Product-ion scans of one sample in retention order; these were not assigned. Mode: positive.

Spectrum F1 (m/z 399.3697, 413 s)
106.1460:55 227.0514:75 311.3034:90 334.1547:65 336.2457:77 349.1888:100 355.8759:57 357.0291:52 385.2340:75 397.3381:65

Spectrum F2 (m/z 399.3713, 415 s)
219.7449:39 239.0424:50 262.1941:54 308.6727:52 311.2951:74 315.0006:49 361.1768:41 365.2304:100 369.2034:40 397.2154:64

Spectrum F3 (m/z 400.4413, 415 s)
125.0941:32 212.8972:25 232.2678:29 283.2658:29 311.2926:100 312.2947:53 313.3006:30 328.0326:27 343.1546:29 382.1957:32

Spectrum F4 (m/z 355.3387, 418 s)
100.0692:68 103.0609:66 105.8877:100 113.0787:73 206.0863:68 212.9782:63 233.8379:71 313.2842:74 335.2936:65 350.2339:63

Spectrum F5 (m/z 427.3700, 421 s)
125.1027:87 149.8923:86 275.1599:79 290.9214:86 296.1883:68 322.3486:71 376.9077:81 388.2559:100 392.4031:90 425.2816:73

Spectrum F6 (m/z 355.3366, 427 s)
162.9260:57 263.2385:46 297.2851:41 313.2846:78 314.3011:53 315.2931:64 320.8429:46 331.3047:100 338.3390:59 353.1912:65

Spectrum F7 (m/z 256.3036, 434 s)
137.9738:100 197.1003:46

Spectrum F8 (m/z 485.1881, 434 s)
96.9119:39 134.0753:87 221.1506:40 251.2024:46 399.8320:43 439.3636:42 472.2804:53 478.2751:43 481.7712:47 483.2824:100

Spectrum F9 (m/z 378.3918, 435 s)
144.0720:100 147.9112:84 195.1194:82 219.8508:71 223.9439:91 226.9493:69 321.9204:69 327.0388:78 343.2244:73 378.3929:80

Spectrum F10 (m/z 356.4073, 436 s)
125.1429:7 151.1520:8 254.1662:7 303.3093:10 313.2862:8 314.2931:16 321.3165:23 322.3158:8 338.3412:100 339.3453:37

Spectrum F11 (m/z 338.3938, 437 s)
109.1017:57 114.0956:88 128.1073:69 156.9454:60 243.0675:60 268.2697:65 300.0330:71 303.3114:100 321.2998:60 336.3588:65

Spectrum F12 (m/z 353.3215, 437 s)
87.9490:13 142.1252:14 198.1328:14 295.1982:13 313.1457:15 321.3123:18 333.2388:14 338.3432:100 338.3930:29 351.2815:23

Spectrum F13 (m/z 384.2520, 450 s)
109.0624:79 184.0233:94 188.7826:64 222.9778:81 279.7477:72 290.0034:94 314.9974:72 332.3573:66 382.1885:100 382.2975:72

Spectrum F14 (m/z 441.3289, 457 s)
348.6792:58 369.7076:75 371.2279:53 376.9736:67 381.3015:80 382.3158:40 402.2589:55 405.3375:100 432.7411:76 439.2346:51

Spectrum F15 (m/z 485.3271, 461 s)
105.0049:87 138.0951:83 142.9371:85 208.1103:58 218.9838:90 243.1598:100 329.8214:97 369.1943:75 482.2686:75 483.2828:90

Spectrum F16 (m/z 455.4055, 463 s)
107.0821:56 287.2461:45 289.0835:68 296.9030:58 321.0267:100 366.8876:56 408.9285:47 419.7950:58 423.7709:60 453.1519:55

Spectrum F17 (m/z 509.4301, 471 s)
258.9464:43 282.2648:47 291.0298:47 410.8187:41 427.3304:45 493.4057:83 494.4200:66 506.3619:46 507.3056:52 507.3351:100

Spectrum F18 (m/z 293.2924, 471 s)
99.0453:15 158.9712:11 160.1341:100 160.8683:6 161.1403:27 195.9153:14 249.0313:17 273.2159:24 274.2298:15 291.1395:13

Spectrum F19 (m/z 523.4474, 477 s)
133.1035:83 223.0966:91 344.8037:91 383.3005:100 384.2243:96 395.7366:83 439.2383:91 454.1792:100 496.8180:93 499.3047:98

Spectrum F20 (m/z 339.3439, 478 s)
135.0019:100 171.0280:48 220.1467:7 259.8575:35 290.7186:67 337.2206:36 337.3303:35

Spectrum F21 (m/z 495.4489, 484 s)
179.1548:92 225.0984:84 255.9877:96 362.9218:80 370.3508:75 451.1910:94 492.3362:71 493.0428:75 493.2239:100 493.3536:78

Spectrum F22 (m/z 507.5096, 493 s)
126.8884:51 225.2718:53 247.0018:57 306.9415:65 373.7822:57 378.7881:48 415.2644:54 465.2461:54 473.8127:60 505.3408:100

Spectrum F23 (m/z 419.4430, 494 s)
143.0767:82 169.1961:78 177.1157:76 195.1216:80 254.1769:75 268.2738:80 269.2785:98 285.2896:100 335.1855:71 376.3529:89

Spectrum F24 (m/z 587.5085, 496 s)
322.8363:79 524.9980:58 538.9999:95 539.3348:77 540.0070:77 543.9953:65 568.0491:100 568.6983:78 584.8154:70 584.8925:72

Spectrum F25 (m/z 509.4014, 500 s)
240.9094:84 260.8578:68 331.1779:70 395.2495:68 424.2805:67 439.8011:65 442.8593:64 506.3809:67 507.3318:100 507.8015:64

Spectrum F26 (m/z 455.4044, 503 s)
101.0628:100 187.0939:85 195.2080:96 255.2549:87 255.2931:80 306.0728:96 341.0927:87 390.1042:93 413.2693:89 452.7979:80

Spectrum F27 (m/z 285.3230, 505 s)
101.8948:80 117.0925:100 187.1182:64 189.0994:56 215.0538:51 215.1968:91 219.2141:80 238.9253:47 265.2992:64 283.2657:83

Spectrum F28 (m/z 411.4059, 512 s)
107.0913:63 184.8829:94 213.1708:100 256.2651:73 297.9043:63 365.1400:60 372.1616:58 409.1697:79 409.2140:68 409.2986:61

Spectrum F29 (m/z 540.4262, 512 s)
111.1210:23 254.1386:26 270.9838:32 474.9330:34 488.8172:21 510.3425:84 510.8462:100 536.8131:20 537.8682:23 538.2986:26

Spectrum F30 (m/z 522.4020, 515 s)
257.2700:8 393.2891:9 488.3309:100 488.4445:11 488.8350:46 488.9591:9 489.3301:36 519.3524:8 519.3984:13 519.8928:8

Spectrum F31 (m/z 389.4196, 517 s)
97.0968:36 127.1517:100 141.1659:74 154.9857:35 197.2247:62 198.2291:60 255.2672:71 313.3118:90 314.3163:66 387.2444:39

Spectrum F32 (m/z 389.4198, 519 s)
127.1482:68 141.1621:36 142.1639:43 149.0253:69 184.8887:32 255.2642:100 268.1584:35 313.3078:36 320.8630:39 387.1969:68

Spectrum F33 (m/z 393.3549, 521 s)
91.0552:23 101.0575:17 135.0016:17 149.0240:100 157.1057:17 159.1147:18 167.0431:24 185.1349:19 306.3641:17 351.3577:17

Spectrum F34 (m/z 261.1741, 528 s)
135.0614:45 137.0876:59 137.8528:88 255.1607:25 258.7457:100 259.0786:75 259.1110:52

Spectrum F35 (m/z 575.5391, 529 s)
117.9339:46 187.0933:100 195.2144:39 226.9528:37 313.3116:64 483.8626:43 498.3559:37 542.3725:37 573.4034:62 573.4362:39

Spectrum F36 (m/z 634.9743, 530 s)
226.9495:100 362.9279:55 430.9102:54 431.9139:48 432.9616:48 498.8987:78 499.9117:51 608.7536:61 631.4782:49 633.4622:87

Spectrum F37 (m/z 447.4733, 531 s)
93.9404:49 109.0769:53 175.1344:47 226.9523:47 243.9513:53 255.2706:63 295.1388:54 313.3107:100 362.9261:47 445.2610:60

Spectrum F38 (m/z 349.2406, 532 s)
218.1730:55 262.9521:94 307.2624:57 312.1787:85 333.1522:100 347.1215:87 347.1474:30 347.2085:45

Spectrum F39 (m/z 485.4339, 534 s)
129.9858:89 135.0082:100 212.9876:74 217.0928:96 269.2519:74 307.1926:87 372.8140:68 439.8157:72 482.2661:83 483.3814:81

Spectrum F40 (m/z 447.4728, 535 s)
117.0924:62 181.1921:42 193.1473:46 197.2267:100 198.2339:42 255.2703:72 313.3101:52 314.3135:53 381.2944:46 426.3300:41

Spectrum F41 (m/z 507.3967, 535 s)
236.9829:40 301.2133:45 339.2043:49 341.3331:43 371.1600:58 437.2476:69 441.2983:51 442.8755:45 504.2989:65 505.3076:100

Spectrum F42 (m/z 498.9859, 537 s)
140.0124:18 158.9658:38 226.9508:22 325.3531:17 362.9249:100 363.9247:18 430.9122:30 431.9281:21 496.8197:16 497.3781:22

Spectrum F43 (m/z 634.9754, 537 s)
226.9547:58 362.9310:41 430.9074:89 498.9003:68 500.8988:33 598.4137:37 631.4471:54 633.3313:40 633.4175:66 633.4618:100

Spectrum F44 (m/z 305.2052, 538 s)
132.9853:67 138.1115:90 205.1757:53 219.0809:86 263.8969:55 283.0438:69 303.0136:100 303.1027:73 303.1452:67 303.2942:61

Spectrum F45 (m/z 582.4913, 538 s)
135.0028:85 158.9665:100 174.9335:89 176.0722:73 228.9644:100 265.1266:71 446.8958:78 446.9736:75 572.2744:91 579.4184:73

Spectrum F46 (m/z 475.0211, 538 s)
134.0244:39 135.0049:76 199.9848:37 269.9497:43 270.9807:100 406.9466:57 416.1880:38 430.2066:54 463.8725:42 473.3456:85

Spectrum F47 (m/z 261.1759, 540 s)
124.9890:100 191.0905:61 213.9571:78 258.2321:22 259.0740:75 259.1125:53

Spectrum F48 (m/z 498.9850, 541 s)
134.0797:19 158.9704:20 218.1836:23 226.9518:100 294.9355:29 362.9396:27 389.1535:19 463.2728:22 467.7503:23 496.3300:20

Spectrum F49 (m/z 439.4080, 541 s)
243.9391:15 264.9225:12 297.0993:17 300.9839:13 334.0190:13 370.8860:13 372.1669:11 414.7483:16 437.2399:100 437.8045:17

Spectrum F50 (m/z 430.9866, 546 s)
149.1330:10 158.9654:12 226.9531:100 232.0700:10 252.8699:9 294.9393:9 362.9235:14 387.0449:9 429.2004:10 429.3126:14

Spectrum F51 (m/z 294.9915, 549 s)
132.9369:9 139.0928:8 157.8508:9 158.9647:29 160.1343:34 161.1361:15 226.9525:80 264.1714:10 293.2055:16 293.2462:100

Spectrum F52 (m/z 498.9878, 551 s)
226.9518:100 243.1190:15 294.9382:12 298.0358:17 362.9275:32 389.2314:12 405.1757:13 430.9146:14 496.3115:15 497.4056:13

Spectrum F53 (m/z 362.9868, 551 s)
97.8521:12 158.9688:20 175.0069:11 205.8514:10 226.9496:100 227.0473:12 227.9546:16 294.9351:9 305.1562:10 361.1432:26

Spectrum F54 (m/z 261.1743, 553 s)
100.9745:60 139.9718:39 148.0292:61 174.8385:69 187.0575:100 244.1687:79 259.0657:74 259.1089:50

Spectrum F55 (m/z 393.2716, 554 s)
120.9864:70 132.9852:50 158.9678:62 226.9486:82 231.1070:70 248.1147:100 325.0220:55 348.1026:67 355.0304:53 356.9525:58

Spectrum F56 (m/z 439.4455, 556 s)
135.0073:26 215.0529:28 243.0539:34 298.0326:25 306.1489:26 357.3508:31 364.0241:31 410.6572:23 410.9516:25 437.2336:100

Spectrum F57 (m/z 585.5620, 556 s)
226.9527:100 315.0272:38 315.9934:30 362.9278:32 382.8633:32 432.9176:31 538.5854:33 549.3655:31 583.3553:43 583.3938:33

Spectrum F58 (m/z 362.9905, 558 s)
158.9658:29 188.1040:12 208.7879:8 226.9522:100 226.9839:8 227.9601:9 297.0612:11 344.1304:10 361.1054:9 361.1394:20

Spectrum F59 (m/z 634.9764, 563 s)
163.0401:27 226.9520:66 298.9714:23 362.9239:72 363.9334:23 364.9210:23 430.9157:100 625.7752:24 632.4976:23 633.1884:23

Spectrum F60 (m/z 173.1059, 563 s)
171.0604:100

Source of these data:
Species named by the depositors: Homo sapiens
MS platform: maXis
Data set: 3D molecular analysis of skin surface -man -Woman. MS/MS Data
